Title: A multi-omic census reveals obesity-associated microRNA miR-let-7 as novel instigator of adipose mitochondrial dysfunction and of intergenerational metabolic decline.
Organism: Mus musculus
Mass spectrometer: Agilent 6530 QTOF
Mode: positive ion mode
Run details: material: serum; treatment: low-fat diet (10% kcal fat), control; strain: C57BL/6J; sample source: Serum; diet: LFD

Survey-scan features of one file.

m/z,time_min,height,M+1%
64.017,0.87,1.2e5,-
232.909,0.87,1.6e4,-
226.952,0.88,1.2e5,4
90.977,0.88,6.5e4,-
158.964,0.88,4.4e4,-
362.927,0.88,2.7e4,-
430.914,0.88,2.4e4,9
498.902,0.88,1.7e4,9
294.940,0.88,1.6e4,-
242.926,0.88,1.5e4,-
566.889,0.88,1.5e4,-
634.876,0.88,1.1e4,-
702.862,0.88,1.0e4,-
770.851,0.88,8.8e3,-
906.826,0.88,5.3e3,-
378.900,0.88,5.0e3,-
106.951,0.88,4.7e3,-
980.771,0.88,4.5e3,-
191.077,0.89,1.3e4,-
352.898,0.89,9.8e3,-
420.885,0.89,9.0e3,-
284.911,0.89,4.8e3,-
216.923,0.90,3.8e4,-
218.920,0.90,1.2e4,-
206.894,0.91,9.5e3,-
208.891,0.91,5.4e3,-
219.082,0.91,4.7e3,-
280.093,0.93,1.2e4,-
280.092,0.93,1.5e4,-
296.067,0.93,7.0e3,-
197.101,0.93,4.7e3,-
128.068,0.94,1.8e4,5
96.922,0.94,6.3e3,-
138.907,0.94,4.6e3,-
104.107,0.95,3.2e5,6
106.087,0.95,6.7e4,5
80.948,0.95,2.0e4,-
175.119,0.95,1.1e4,-
82.945,0.95,7.7e3,-
196.865,0.95,5.5e3,-
256.821,0.95,5.3e3,-
198.862,0.95,5.1e3,-
147.077,0.95,3.2e4,-
219.027,0.95,2.4e4,-
169.059,0.95,1.2e4,-
261.011,0.95,8.4e3,9
169.985,0.95,4.4e3,-
203.053,0.96,2.8e5,8
383.116,0.96,4.6e4,14
120.065,0.96,1.3e4,-
318.968,0.96,7.8e3,-
176.104,0.96,5.6e3,-
320.967,0.96,5.0e3,-
145.049,0.96,4.7e3,-
140.068,0.97,3.4e4,6
156.043,0.97,1.3e4,-
221.186,0.97,1.1e4,12
198.086,0.97,4.8e3,-
376.927,0.97,4.7e3,-
223.093,0.97,9.4e3,-
162.112,0.98,1.5e5,8
241.104,0.98,6.0e3,-
193.155,0.98,1.7e4,9
151.144,0.98,1.3e4,8
257.147,0.98,1.2e4,15
184.094,0.98,1.0e4,10
279.191,0.98,9.9e3,16
61.041,0.99,2.3e5,2
121.069,0.99,6.7e4,-
118.086,0.99,6.5e4,7
203.148,0.99,2.0e4,9
136.048,0.99,1.2e4,-
114.066,0.99,1.0e4,-
83.022,0.99,6.4e3,-
154.059,1.00,3.6e4,6
170.033,1.00,1.5e4,7
164.093,1.00,1.5e4,8
281.171,1.00,9.6e3,14
271.138,1.00,6.8e3,11
132.077,1.00,2.8e5,5
249.156,1.00,5.9e4,11
263.148,1.01,6.8e3,12
116.071,1.02,8.3e4,7
146.118,1.02,4.2e4,-
147.112,1.02,5.7e3,-
257.075,1.04,6.6e3,-
187.058,1.04,5.8e3,-
116.104,1.05,1.3e4,8
141.066,1.05,5.0e3,-
180.123,1.05,4.7e3,-
176.163,1.06,5.6e3,-
164.922,1.09,7.2e3,-
64.017,1.10,8.2e4,2
370.052,1.10,6.3e3,-
348.071,1.11,7.8e3,19
229.119,1.11,6.0e3,16
101.107,1.13,4.9e3,-
244.093,1.13,1.2e4,-
266.075,1.13,9.7e3,13
112.051,1.13,9.4e3,-
142.941,1.13,6.1e3,-
364.065,1.16,5.4e3,18
178.993,1.16,2.3e4,6
200.975,1.16,7.3e3,-
132.987,1.17,7.8e3,-
160.134,1.18,4.7e5,9
118.087,1.21,1.2e6,6
72.082,1.21,3.0e5,5
171.074,1.21,1.1e4,-
162.051,1.21,8.3e3,-
140.068,1.21,5.2e3,-
149.093,1.21,1.0e4,-
130.086,1.22,2.3e4,8
148.096,1.22,1.5e4,-
267.060,1.23,7.0e3,-
134.081,1.25,3.6e4,6
156.063,1.25,7.2e4,6
155.043,1.25,2.9e4,-
133.061,1.25,2.5e4,-
162.112,1.25,1.1e4,12
190.993,1.25,1.1e4,-
115.051,1.25,1.0e4,-
302.121,1.26,5.7e3,15
262.129,1.26,5.1e3,20
280.139,1.27,1.9e4,16
455.188,1.27,2.4e4,22
112.051,1.27,2.1e4,6
228.098,1.27,8.1e3,-
250.081,1.27,4.8e3,-
139.050,1.28,2.1e4,-
250.079,1.28,4.7e3,-
168.065,1.30,1.8e4,-
150.055,1.30,8.0e3,-
314.124,1.30,4.6e3,-
192.159,1.31,1.5e4,-
118.050,1.31,1.1e4,-
162.014,1.31,7.2e3,-
140.031,1.31,6.3e3,-
76.040,1.31,8.7e3,-
407.239,1.33,3.6e4,21
123.080,1.33,1.1e4,10
226.105,1.33,1.0e4,-
204.124,1.34,1.4e6,10
381.028,1.34,8.0e3,17
85.029,1.34,6.7e3,-
213.000,1.34,6.4e3,-
169.036,1.34,1.5e5,6
145.050,1.34,8.4e3,7
191.018,1.34,7.3e3,-
253.045,1.35,1.2e4,-
308.033,1.35,1.4e4,7
330.017,1.35,1.3e4,-
308.088,1.35,8.4e3,13
123.057,1.36,2.8e4,-
556.137,1.36,8.6e3,28
182.042,1.36,7.7e3,-
135.004,1.37,1.8e4,-
278.574,1.37,1.2e4,25
194.023,1.37,4.9e3,-
150.058,1.38,4.3e5,6
133.032,1.38,4.7e4,7
104.053,1.38,3.0e4,-
137.045,1.38,1.2e4,14
205.029,1.38,1.1e4,10
113.022,1.38,1.1e4,-
56.050,1.38,8.6e3,-
159.027,1.38,7.0e3,-
102.055,1.38,4.7e3,-
91.039,1.38,5.4e3,-
104.105,1.38,4.9e3,-
172.041,1.38,4.7e3,-
184.058,1.39,2.4e4,-
162.078,1.40,1.5e4,-
116.071,1.40,1.3e4,7
144.067,1.40,6.3e3,-
215.017,1.41,4.5e5,7
229.155,1.41,1.1e5,12
210.061,1.41,3.4e4,9
230.991,1.41,2.4e4,9
429.025,1.41,1.5e4,16
147.075,1.41,1.0e4,-
139.003,1.41,6.5e3,-
615.037,1.41,6.5e3,27
157.013,1.41,5.8e3,-
437.975,1.41,5.7e3,-
643.034,1.41,4.6e3,-
129.018,1.42,2.6e4,-
409.020,1.42,2.2e4,15
175.024,1.42,2.0e4,-
438.981,1.42,1.6e4,21
193.034,1.42,1.4e4,6
147.029,1.42,1.3e4,-
407.041,1.42,1.1e4,21
224.149,1.42,1.1e4,12
314.088,1.42,8.2e3,-
312.112,1.42,1.8e4,13
106.086,1.42,9.8e3,-
287.981,1.42,8.7e3,-
236.998,1.43,1.8e4,-
132.077,1.43,1.4e4,-
